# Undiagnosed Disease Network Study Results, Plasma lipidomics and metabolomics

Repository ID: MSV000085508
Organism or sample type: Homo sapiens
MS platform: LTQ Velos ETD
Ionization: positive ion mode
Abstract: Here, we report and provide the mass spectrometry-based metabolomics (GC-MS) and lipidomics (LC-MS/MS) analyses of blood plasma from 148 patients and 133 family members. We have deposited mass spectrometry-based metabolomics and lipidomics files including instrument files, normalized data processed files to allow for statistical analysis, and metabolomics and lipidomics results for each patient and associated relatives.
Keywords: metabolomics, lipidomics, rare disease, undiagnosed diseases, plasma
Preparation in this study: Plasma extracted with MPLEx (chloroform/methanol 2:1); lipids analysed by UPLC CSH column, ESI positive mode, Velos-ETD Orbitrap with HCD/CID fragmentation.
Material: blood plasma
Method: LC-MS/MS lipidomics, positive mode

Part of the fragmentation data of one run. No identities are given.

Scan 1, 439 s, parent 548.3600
(184.0493;30)
(185.0440;8)
(528.6476;5)
(529.3887;100)
(530.3404;70)
(548.3644;8)

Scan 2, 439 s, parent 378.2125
(95.1102;8)
(97.0390;33)
(99.0429;44)
(101.0560;17)
(109.1473;9)
(111.0905;17)
(113.0280;23)
(115.0594;26)
(123.0793;21)
(139.1393;7)
(141.1019;22)
(142.1295;6)
(153.1665;6)
(157.1374;40)
(171.0085;7)
(177.2135;6)
(181.1802;7)
(195.1277;12)
(227.1771;6)
(231.0773;6)
(248.1562;27)
(318.2039;19)
(334.2960;8)
(342.3409;6)
(343.1647;16)
(359.4185;17)
(360.2657;100)
(361.2007;83)

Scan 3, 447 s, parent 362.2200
(93.0810;4)
(97.0480;17)
(99.0175;22)
(101.0187;13)
(111.0981;6)
(113.0833;12)
(114.9732;7)
(123.0256;11)
(132.1596;9)
(151.2000;4)
(157.0582;17)
(181.1795;8)
(215.1441;6)
(231.2272;4)
(243.1944;5)
(259.2641;9)
(260.1078;7)
(285.0583;10)
(302.1976;7)
(303.2840;6)
(304.2388;5)
(308.3777;6)
(317.3337;5)
(318.1667;5)
(327.3062;11)
(343.3871;11)
(344.4131;58)
(345.2717;100)

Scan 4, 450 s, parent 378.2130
(85.0308;8)
(95.1265;8)
(99.0654;48)
(101.1345;16)
(111.0585;18)
(113.1021;26)
(115.0925;32)
(123.0418;26)
(137.1818;11)
(141.0846;24)
(142.1635;9)
(155.0522;7)
(157.1280;42)
(171.1523;12)
(195.0964;11)
(248.1737;20)
(277.2548;7)
(317.9003;9)
(321.1414;31)
(322.0387;87)
(334.2590;9)
(336.2472;7)
(341.3113;8)
(343.2678;16)
(359.3323;18)
(360.2548;99)
(361.1747;100)
(368.8427;11)

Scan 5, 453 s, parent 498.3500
(104.1069;40)
(105.1102;12)
(184.0736;100)
(185.0772;34)
(186.0778;21)
(480.3362;7)
(498.3460;11)

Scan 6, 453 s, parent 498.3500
(104.0825;7)
(184.0554;25)
(185.0531;9)
(479.3337;100)
(480.3341;40)

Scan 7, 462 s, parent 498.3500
(104.1069;45)
(105.1102;15)
(184.0736;100)
(185.0773;36)
(186.0778;31)
(480.3356;10)
(498.3468;28)

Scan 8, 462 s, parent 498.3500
(104.0990;8)
(105.1279;3)
(184.0762;25)
(185.1149;11)
(186.1472;6)
(478.4145;5)
(479.4342;64)
(480.4077;100)

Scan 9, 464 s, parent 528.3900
(104.1070;45)
(184.0737;100)
(510.3837;10)
(528.3939;36)

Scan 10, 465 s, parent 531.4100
(104.1070;44)
(105.1103;12)
(184.0736;100)
(185.0772;35)
(186.0780;23)
(512.3954;3)
(513.3964;12)
(531.4056;27)

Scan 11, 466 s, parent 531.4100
(184.0831;31)
(185.0726;11)
(186.0437;4)
(511.7470;7)
(512.4336;100)
(513.4158;98)

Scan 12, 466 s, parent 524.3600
(184.0759;32)
(185.0815;12)
(186.0936;5)
(504.4521;4)
(505.3742;100)
(506.3721;89)
